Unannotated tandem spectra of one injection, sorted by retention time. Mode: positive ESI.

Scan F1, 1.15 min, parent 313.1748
[
109.086[52]
123.079[100]
137.126[87]
164.835[30]
165.195[25]
171.147[38]
172.178[44]
187.147[37]
195.959[29]
219.032[46]
237.163[27]
239.241[21]
257.250[75]
268.046[42]
285.774[27]
294.083[27]
296.021[80]
296.286[20]
]

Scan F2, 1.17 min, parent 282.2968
[
109.044[11]
121.069[8]
125.054[8]
134.865[9]
135.094[9]
138.982[9]
149.180[25]
153.098[11]
165.098[25]
177.033[12]
198.090[10]
245.195[26]
245.967[11]
247.154[100]
248.117[12]
263.130[32]
264.167[11]
265.163[68]
]

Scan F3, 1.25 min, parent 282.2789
[
111.087[9]
149.109[27]
153.154[8]
162.995[18]
163.199[12]
165.038[10]
177.196[19]
178.088[10]
185.078[8]
191.103[23]
209.124[8]
223.012[16]
245.110[17]
246.163[8]
247.184[100]
248.198[18]
263.246[33]
265.246[63]
]

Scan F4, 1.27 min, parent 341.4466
[
123.131[36]
167.053[26]
181.116[24]
219.022[26]
227.135[23]
249.153[24]
254.178[23]
268.150[42]
282.212[57]
284.992[53]
296.928[32]
297.183[26]
299.147[30]
300.991[38]
312.231[37]
314.209[23]
322.071[100]
338.678[34]
]

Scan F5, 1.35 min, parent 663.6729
[
182.084[6]
334.102[7]
495.264[25]
496.190[31]
497.250[8]
542.366[7]
551.273[100]
552.322[25]
553.349[7]
574.193[8]
590.523[9]
593.024[7]
607.294[92]
607.515[12]
608.376[24]
616.954[6]
647.465[9]
651.805[9]
]

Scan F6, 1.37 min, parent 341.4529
[
137.037[57]
206.116[34]
248.237[41]
249.897[42]
256.022[30]
267.179[57]
271.991[52]
282.990[30]
285.244[55]
291.272[37]
295.065[30]
305.972[45]
312.122[100]
314.022[30]
321.772[32]
322.099[32]
323.227[54]
324.082[36]
]

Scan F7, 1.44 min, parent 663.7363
[
304.022[5]
336.153[6]
495.293[28]
496.302[6]
497.206[6]
551.270[83]
552.273[43]
553.285[5]
582.748[6]
594.552[10]
607.327[100]
608.349[19]
608.838[8]
618.081[9]
628.196[8]
630.025[6]
645.001[14]
645.908[6]
]

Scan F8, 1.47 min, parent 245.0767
[
120.040[100]
128.022[29]
131.024[23]
135.959[16]
137.082[19]
145.045[18]
151.022[19]
171.085[19]
175.032[21]
186.143[31]
197.039[23]
199.138[61]
200.936[21]
208.834[18]
209.241[23]
217.172[28]
226.142[20]
227.051[61]
]

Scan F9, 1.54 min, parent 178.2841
[
149.998[30]
156.834[20]
158.142[3]
158.874[100]
159.104[6]
159.958[5]
]

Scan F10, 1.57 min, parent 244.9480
[
108.991[11]
120.054[52]
121.081[12]
131.150[16]
136.053[43]
149.022[23]
161.085[24]
185.083[15]
186.147[100]
195.053[30]
199.002[42]
199.174[29]
207.116[38]
209.181[24]
215.053[20]
217.062[48]
224.991[19]
227.022[11]
]

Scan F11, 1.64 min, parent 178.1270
[
109.104[1]
150.084[25]
154.803[4]
158.018[1]
158.908[100]
159.895[5]
]

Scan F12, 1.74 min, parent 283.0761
[
121.155[9]
129.111[10]
133.042[45]
149.107[28]
151.045[10]
153.024[15]
156.204[12]
163.093[10]
177.087[19]
191.084[12]
195.032[12]
221.019[12]
247.203[100]
248.188[11]
263.119[21]
264.329[10]
265.254[100]
266.156[19]
]

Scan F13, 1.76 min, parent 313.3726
[
109.058[16]
111.097[9]
112.022[7]
123.025[11]
136.986[9]
137.149[7]
145.147[8]
151.061[10]
164.994[7]
190.867[8]
237.179[8]
239.038[11]
294.075[19]
295.230[9]
295.762[7]
296.167[17]
297.065[100]
300.022[7]
]

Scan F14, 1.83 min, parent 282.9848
[
121.072[7]
133.079[40]
135.150[16]
149.135[10]
151.059[7]
165.129[7]
177.081[41]
178.055[7]
185.064[9]
191.212[14]
229.115[7]
239.077[24]
246.147[6]
247.177[100]
248.153[11]
263.175[19]
264.082[14]
265.186[64]
]

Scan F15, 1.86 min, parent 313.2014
[
109.125[30]
123.159[13]
135.070[7]
140.928[9]
147.115[10]
159.084[8]
172.182[9]
177.185[12]
227.060[7]
239.281[8]
256.179[8]
256.775[7]
257.236[13]
261.022[9]
270.991[14]
275.165[11]
283.117[28]
297.041[100]
]

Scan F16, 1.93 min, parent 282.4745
[
109.069[8]
121.027[10]
128.027[12]
133.114[30]
135.091[15]
149.151[13]
157.147[9]
163.075[25]
177.107[10]
227.054[9]
239.178[8]
245.145[11]
247.197[92]
248.184[21]
263.104[15]
264.070[11]
265.173[100]
266.312[9]
]

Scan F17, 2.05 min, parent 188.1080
[
102.104[10]
109.991[6]
114.959[5]
143.021[3]
149.989[4]
153.063[44]
163.991[7]
167.958[3]
168.989[3]
170.096[100]
171.025[26]
171.148[6]
]

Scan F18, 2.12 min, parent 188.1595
[
142.087[10]
153.110[66]
164.834[13]
170.116[100]
171.061[54]
]

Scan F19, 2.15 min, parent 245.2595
[
102.043[39]
119.116[51]
120.075[72]
157.059[100]
161.048[38]
164.926[51]
182.978[35]
183.928[34]
186.174[89]
187.151[34]
193.053[38]
198.841[37]
199.108[92]
208.147[36]
215.114[35]
217.130[93]
225.866[39]
227.023[59]
]

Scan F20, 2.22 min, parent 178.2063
[
150.299[2]
158.053[23]
158.961[100]
]

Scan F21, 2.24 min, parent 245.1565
[
107.116[9]
111.084[12]
120.081[34]
133.027[24]
143.053[13]
145.178[8]
151.084[7]
160.928[9]
163.077[10]
183.185[17]
184.964[13]
186.164[27]
187.165[9]
199.077[63]
209.022[35]
217.067[100]
220.897[18]
227.023[51]
]

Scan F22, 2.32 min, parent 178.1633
[
150.027[43]
158.985[100]
]

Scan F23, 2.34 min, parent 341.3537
[
123.082[62]
135.084[34]
148.866[33]
154.959[35]
255.991[29]
267.991[29]
278.113[32]
282.252[92]
285.137[40]
296.934[24]
312.147[34]
314.232[63]
321.358[34]
322.099[100]
322.261[32]
322.915[42]
328.711[24]
338.397[23]
]

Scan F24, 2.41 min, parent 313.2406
[
109.066[92]
110.056[54]
123.139[100]
135.127[59]
137.104[57]
157.115[49]
172.077[56]
191.230[50]
237.189[56]
239.026[89]
257.119[56]
267.149[48]
284.209[49]
294.022[90]
295.157[95]
296.211[71]
296.834[46]
297.166[53]
]

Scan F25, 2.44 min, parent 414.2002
[
114.046[42]
132.088[64]
220.117[100]
233.053[33]
245.048[73]
255.272[36]
264.153[71]
266.084[40]
272.928[28]
294.037[48]
308.170[60]
341.084[34]
352.191[48]
357.897[38]
369.086[77]
393.059[40]
395.168[69]
397.210[44]
]

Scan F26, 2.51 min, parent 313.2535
[
109.080[83]
138.084[39]
151.084[36]
172.192[50]
215.144[49]
219.076[37]
228.991[67]
239.164[51]
255.043[48]
257.262[100]
267.125[56]
283.209[56]
290.053[86]
293.094[35]
294.038[47]
294.960[38]
296.007[44]
296.881[39]
]

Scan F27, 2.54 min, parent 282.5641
[
107.075[9]
109.080[12]
111.105[17]
114.106[8]
123.067[11]
135.086[13]
139.082[10]
151.161[11]
163.192[13]
165.199[8]
181.082[10]
209.235[10]
247.215[100]
248.274[12]
263.165[22]
265.154[60]
265.312[8]
266.258[10]
]

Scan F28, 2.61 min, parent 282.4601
[
121.131[18]
127.073[8]
135.069[15]
149.081[27]
163.172[26]
167.112[12]
177.029[9]
179.084[9]
191.233[12]
199.161[12]
212.254[8]
245.157[20]
247.232[93]
248.004[22]
248.234[10]
263.140[30]
265.205[100]
266.091[13]
]

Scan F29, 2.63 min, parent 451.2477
[
130.928[49]
176.783[54]
213.039[90]
216.962[65]
232.997[67]
257.002[100]
301.066[99]
345.060[77]
374.313[66]
376.804[51]
389.132[96]
406.120[87]
422.944[72]
424.025[50]
431.765[57]
433.136[55]
434.021[58]
442.834[52]
]

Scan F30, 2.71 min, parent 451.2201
[
125.051[23]
133.013[19]
169.030[91]
176.979[41]
212.945[55]
213.153[19]
220.116[23]
254.147[23]
257.061[38]
301.016[68]
345.018[100]
416.054[34]
422.428[22]
429.935[19]
432.018[21]
433.144[41]
434.134[18]
439.678[22]
]

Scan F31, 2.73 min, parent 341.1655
[
113.089[23]
151.053[31]
164.115[29]
177.959[48]
206.964[26]
219.085[44]
226.094[25]
227.076[31]
247.185[44]
249.047[22]
265.167[100]
266.147[24]
296.022[23]
312.163[32]
321.130[50]
322.806[38]
323.016[28]
338.022[27]
]

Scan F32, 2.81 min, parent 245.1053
[
105.084[52]
120.132[100]
129.086[42]
131.099[28]
149.116[29]
154.022[54]
183.115[25]
185.019[31]
188.085[46]
193.081[86]
198.905[49]
199.140[80]
202.908[56]
208.084[92]
214.834[42]
216.963[85]
225.053[42]
227.052[61]
]

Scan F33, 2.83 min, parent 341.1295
[
153.053[46]
173.116[39]
176.909[57]
177.181[39]
204.116[91]
218.173[61]
229.277[35]
234.092[38]
262.861[44]
265.210[67]
279.024[81]
283.174[37]
311.265[35]
314.133[47]
322.103[84]
322.679[36]
323.061[100]
327.153[63]
]

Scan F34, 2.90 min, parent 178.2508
[
157.894[3]
158.939[100]
159.928[35]
]

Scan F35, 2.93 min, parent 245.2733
[
106.147[31]
120.024[69]
169.053[28]
180.022[33]
181.115[47]
185.084[27]
185.865[25]
186.087[100]
186.991[26]
197.116[38]
199.198[77]
201.047[46]
207.991[53]
215.033[60]
216.960[69]
217.114[40]
225.060[50]
226.992[71]
]

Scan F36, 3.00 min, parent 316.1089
[
102.128[100]
103.127[14]
123.132[38]
124.116[5]
171.046[7]
174.928[9]
211.009[10]
249.741[5]
254.950[7]
255.178[7]
258.145[21]
270.086[9]
280.053[10]
294.831[5]
296.241[5]
296.877[8]
297.097[10]
299.065[34]
]

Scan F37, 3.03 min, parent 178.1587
[
128.107[58]
157.959[34]
158.852[100]
159.942[20]
]

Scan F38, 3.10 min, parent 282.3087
[
125.001[9]
135.062[20]
137.139[18]
149.118[23]
150.866[8]
155.087[9]
156.075[10]
163.120[10]
167.134[13]
177.084[16]
198.093[7]
199.178[10]
245.221[18]
247.138[91]
263.059[22]
263.272[19]
264.038[9]
265.211[100]
]

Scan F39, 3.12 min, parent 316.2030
[
101.954[32]
159.073[23]
173.022[16]
183.990[26]
226.053[19]
234.991[19]
240.116[24]
257.171[60]
258.145[46]
260.178[32]
265.178[14]
287.084[33]
294.991[28]
296.022[17]
297.143[83]
297.882[41]
299.124[100]
302.241[29]
]

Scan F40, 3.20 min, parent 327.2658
[
131.017[1]
133.060[100]
134.103[6]
135.020[2]
175.081[1]
177.052[37]
178.040[3]
195.099[4]
212.072[1]
220.173[2]
221.049[15]
239.095[10]
265.073[2]
283.051[19]
297.897[2]
308.081[3]
309.043[4]
311.191[3]
]

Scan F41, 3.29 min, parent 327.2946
[
133.064[100]
134.039[14]
177.055[48]
177.986[4]
221.140[4]
229.141[5]
239.034[9]
266.991[8]
276.002[5]
281.272[5]
282.042[6]
283.053[10]
283.210[6]
284.049[5]
296.114[5]
309.102[18]
311.056[6]
311.299[7]
]

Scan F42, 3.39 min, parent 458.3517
[
220.160[52]
241.146[10]
245.957[15]
246.275[11]
264.141[58]
265.110[10]
266.074[10]
308.153[100]
309.159[14]
338.192[10]
352.124[15]
378.117[15]
396.223[68]
397.249[10]
409.022[11]
440.179[34]
442.160[11]
449.241[10]
]

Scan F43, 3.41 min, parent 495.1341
[
168.969[90]
176.994[36]
212.993[52]
221.021[26]
257.003[94]
259.972[23]
275.116[21]
301.021[100]
345.032[75]
375.097[27]
389.036[45]
407.033[24]
444.147[21]
450.077[21]
451.037[43]
454.999[18]
477.241[21]
478.002[34]
]

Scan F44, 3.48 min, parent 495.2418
[
266.928[42]
284.866[32]
301.913[40]
334.022[38]
356.147[31]
400.960[54]
404.050[43]
421.179[42]
421.929[38]
435.022[43]
438.006[40]
460.997[63]
476.073[54]
477.205[33]
478.031[66]
478.804[47]
479.133[100]
480.024[32]
]

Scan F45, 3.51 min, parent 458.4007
[
265.075[16]
269.084[9]
289.113[9]
370.955[12]
372.110[12]
382.987[12]
401.209[12]
413.182[10]
418.960[9]
422.118[24]
423.052[10]
430.026[25]
439.020[42]
440.268[100]
441.261[41]
442.210[12]
443.172[9]
448.335[16]
]

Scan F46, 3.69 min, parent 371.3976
[
117.032[2]
133.052[100]
134.018[4]
161.059[2]
174.929[3]
177.066[56]
178.104[5]
204.952[2]
220.826[3]
221.042[9]
239.112[2]
265.149[3]
283.093[32]
318.053[2]
324.215[3]
327.121[22]
351.804[3]
353.064[7]
]

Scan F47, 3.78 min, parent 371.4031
[
133.067[100]
174.991[18]
176.988[65]
177.123[11]
193.061[17]
265.016[22]
283.117[36]
311.114[12]
323.910[18]
326.139[17]
327.139[32]
340.000[15]
341.053[14]
349.377[12]
353.104[19]
354.005[26]
354.972[17]
355.898[11]
]

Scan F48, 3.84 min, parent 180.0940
[
109.017[7]
136.990[22]
152.059[100]
152.928[37]
]

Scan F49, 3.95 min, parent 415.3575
[
131.088[3]
133.067[100]
134.090[8]
177.062[52]
177.997[3]
221.063[25]
239.078[7]
265.081[12]
283.113[10]
309.104[10]
327.128[29]
328.147[4]
353.156[5]
366.894[3]
371.140[37]
372.120[4]
373.057[3]
397.122[7]
]

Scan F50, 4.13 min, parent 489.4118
[
177.089[49]
206.978[17]
215.042[22]
221.009[20]
238.980[17]
339.081[25]
401.052[21]
401.290[28]
445.104[19]
453.091[23]
455.169[73]
459.263[18]
470.149[36]
470.958[18]
471.202[27]
472.131[16]
473.170[100]
474.141[22]
]

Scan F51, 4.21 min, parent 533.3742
[
177.114[83]
188.994[60]
221.067[42]
239.089[32]
253.085[27]
283.156[40]
295.070[40]
313.063[47]
339.084[53]
373.053[25]
401.152[47]
445.236[42]
471.057[30]
489.185[100]
490.212[28]
499.014[28]
513.918[25]
515.237[42]
]

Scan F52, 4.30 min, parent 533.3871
[
239.182[29]
259.063[24]
370.992[21]
371.926[25]
383.103[23]
406.037[26]
445.188[45]
455.145[25]
456.174[25]
458.251[39]
459.210[49]
489.238[58]
498.131[30]
501.168[43]
514.039[34]
515.143[96]
516.122[26]
517.102[100]
]

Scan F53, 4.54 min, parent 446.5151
[
146.981[5]
222.158[4]
274.084[3]
318.088[3]
341.100[3]
371.959[3]
387.032[3]
409.266[3]
410.851[3]
413.103[3]
427.159[13]
428.039[5]
428.801[9]
429.218[100]
430.156[24]
430.285[3]
438.014[3]
438.746[3]
]

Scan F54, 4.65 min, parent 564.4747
[
309.064[5]
361.148[4]
368.022[5]
383.116[4]
435.205[4]
459.161[6]
503.234[5]
506.160[7]
518.657[4]
528.031[4]
528.995[5]
545.051[18]
546.056[11]
546.359[7]
547.204[100]
547.935[10]
548.303[30]
556.334[4]
]

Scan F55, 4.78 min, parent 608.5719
[
265.052[10]
285.042[10]
363.868[22]
364.995[49]
365.941[37]
367.069[21]
367.925[33]
509.010[15]
518.985[12]
549.119[11]
558.984[10]
571.042[38]
572.059[11]
573.083[23]
589.004[33]
590.042[20]
591.190[100]
592.213[30]
]

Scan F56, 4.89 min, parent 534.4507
[
177.013[10]
270.252[13]
291.136[9]
295.106[9]
345.056[18]
381.074[11]
385.196[14]
409.152[9]
473.154[12]
487.220[10]
487.966[10]
515.120[38]
516.098[30]
516.981[100]
517.257[71]
517.874[29]
518.122[17]
518.290[14]
]

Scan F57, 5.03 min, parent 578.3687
[
221.017[2]
279.037[2]
285.050[3]
441.204[22]
442.204[7]
462.228[2]
490.114[2]
513.202[100]
514.183[30]
515.186[7]
531.246[2]
539.156[2]
558.290[7]
559.113[2]
559.371[3]
560.237[3]
561.189[13]
576.328[4]
]

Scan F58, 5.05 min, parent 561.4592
[
361.098[37]
437.146[33]
443.193[30]
445.221[37]
473.149[39]
491.102[45]
513.137[37]
514.051[30]
524.005[38]
525.185[44]
526.235[49]
530.096[59]
531.863[29]
542.141[79]
543.103[100]
544.204[98]
545.197[44]
547.460[33]
]

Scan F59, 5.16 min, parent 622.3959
[
315.011[16]
342.102[17]
357.229[14]
387.169[20]
409.987[14]
531.133[18]
561.194[18]
562.200[14]
578.222[18]
585.072[33]
588.224[15]
592.085[14]
603.114[29]
604.089[36]
604.319[16]
605.172[100]
606.168[15]
613.769[30]
]

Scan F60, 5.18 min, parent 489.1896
[
177.043[10]
236.138[7]
285.092[10]
307.124[10]
313.056[11]
327.096[8]
367.103[38]
368.132[10]
369.014[8]
373.085[16]
429.118[100]
430.105[16]
442.063[7]
443.069[7]
444.131[8]
470.072[16]
471.170[20]
472.204[23]
]

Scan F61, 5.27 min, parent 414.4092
[
145.024[18]
157.078[13]
197.177[13]
211.025[14]
232.029[47]
294.010[14]
343.214[68]
344.272[18]
381.229[13]
384.045[12]
394.382[13]
395.231[20]
396.275[100]
397.054[44]
397.377[30]
398.160[43]
399.238[51]
412.243[95]
]

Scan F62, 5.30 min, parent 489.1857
[
319.064[19]
348.005[23]
368.057[23]
387.084[22]
389.079[18]
429.161[36]
444.109[21]
452.125[21]
453.051[19]
457.988[18]
459.159[26]
469.203[18]
470.217[78]
471.134[100]
472.247[74]
473.219[37]
479.691[23]
480.729[87]
]

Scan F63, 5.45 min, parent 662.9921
[
341.017[100]
342.027[40]
343.017[86]
344.014[14]
345.066[5]
437.173[2]
495.239[2]
551.233[2]
607.369[3]
608.042[3]
626.018[5]
627.013[5]
628.099[2]
643.150[3]
643.981[6]
644.340[2]
645.044[2]
652.736[2]
]

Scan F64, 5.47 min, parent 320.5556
[
241.953[1]
242.997[2]
261.024[13]
262.028[2]
263.051[8]
272.005[10]
273.056[7]
274.047[2]
277.018[4]
286.012[2]
291.026[3]
301.028[100]
301.982[21]
303.014[4]
304.014[9]
305.045[3]
]

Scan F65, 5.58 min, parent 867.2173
[
381.268[1]
396.361[5]
412.322[6]
413.417[3]
414.330[23]
415.338[3]
576.213[5]
576.425[2]
577.356[2]
720.444[20]
721.474[9]
722.387[100]
723.370[32]
828.238[2]
829.201[2]
831.128[2]
847.213[2]
850.489[4]
]

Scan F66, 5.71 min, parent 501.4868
[
285.076[12]
441.200[100]
442.206[24]
443.226[6]
]

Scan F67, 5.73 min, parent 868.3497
[
378.345[13]
380.323[5]
396.304[10]
398.359[8]
414.342[31]
415.315[8]
704.393[5]
705.402[4]
706.356[6]
720.380[11]
721.369[7]
722.406[100]
723.391[41]
724.385[19]
850.480[58]
851.431[24]
852.474[5]
866.424[32]
]

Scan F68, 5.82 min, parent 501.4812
[
221.206[2]
285.087[11]
287.051[2]
321.142[2]
322.047[2]
341.162[2]
438.981[2]
439.237[4]
441.189[100]
442.196[28]
443.222[5]
459.104[2]
464.058[3]
482.035[5]
483.144[5]
483.318[2]
484.092[4]
485.255[5]
]

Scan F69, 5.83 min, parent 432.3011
[
126.074[15]
157.040[23]
171.054[13]
175.090[16]
181.095[26]
183.167[17]
195.054[21]
209.147[52]
223.018[13]
223.197[12]
251.112[100]
269.139[49]
396.372[13]
400.254[18]
412.196[19]
414.303[54]
415.312[25]
430.246[62]
]

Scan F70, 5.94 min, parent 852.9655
[
366.245[1]
380.317[3]
398.313[23]
399.387[5]
560.422[4]
561.299[2]
706.430[100]
706.872[1]
707.383[43]
707.579[4]
708.442[10]
]

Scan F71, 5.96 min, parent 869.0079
[
380.319[7]
398.289[77]
399.317[22]
400.388[2]
512.428[2]
560.265[3]
691.428[2]
706.417[100]
707.381[33]
707.564[3]
708.421[7]
722.380[100]
722.774[2]
723.405[51]
723.762[2]
724.390[7]
777.553[3]
850.398[4]
]

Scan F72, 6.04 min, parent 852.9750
[
380.312[3]
381.259[2]
398.329[23]
399.286[5]
560.364[3]
561.278[1]
561.470[1]
562.456[1]
706.385[100]
706.839[2]
707.369[44]
708.391[13]
]

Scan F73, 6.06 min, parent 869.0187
[
380.336[7]
398.336[24]
399.375[7]
560.392[5]
561.368[4]
706.447[95]
707.401[41]
708.439[9]
722.441[100]
723.363[50]
724.414[10]
850.501[2]
866.461[1]
]

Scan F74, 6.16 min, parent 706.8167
[
340.339[1]
366.259[1]
380.241[5]
381.324[4]
398.322[54]
398.901[1]
399.322[14]
400.235[2]
401.184[2]
402.174[2]
560.330[100]
561.327[35]
562.330[7]
629.619[1]
675.241[1]
686.988[1]
687.960[1]
690.405[1]
]

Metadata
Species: Fungi
Instrument: amaZon X
Preparation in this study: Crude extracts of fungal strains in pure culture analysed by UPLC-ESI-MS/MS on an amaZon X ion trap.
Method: UPLC-ESI-MS/MS, amaZon X
Setting: root endosphere isolate
Material: crude extract of pure fungal culture
Dataset: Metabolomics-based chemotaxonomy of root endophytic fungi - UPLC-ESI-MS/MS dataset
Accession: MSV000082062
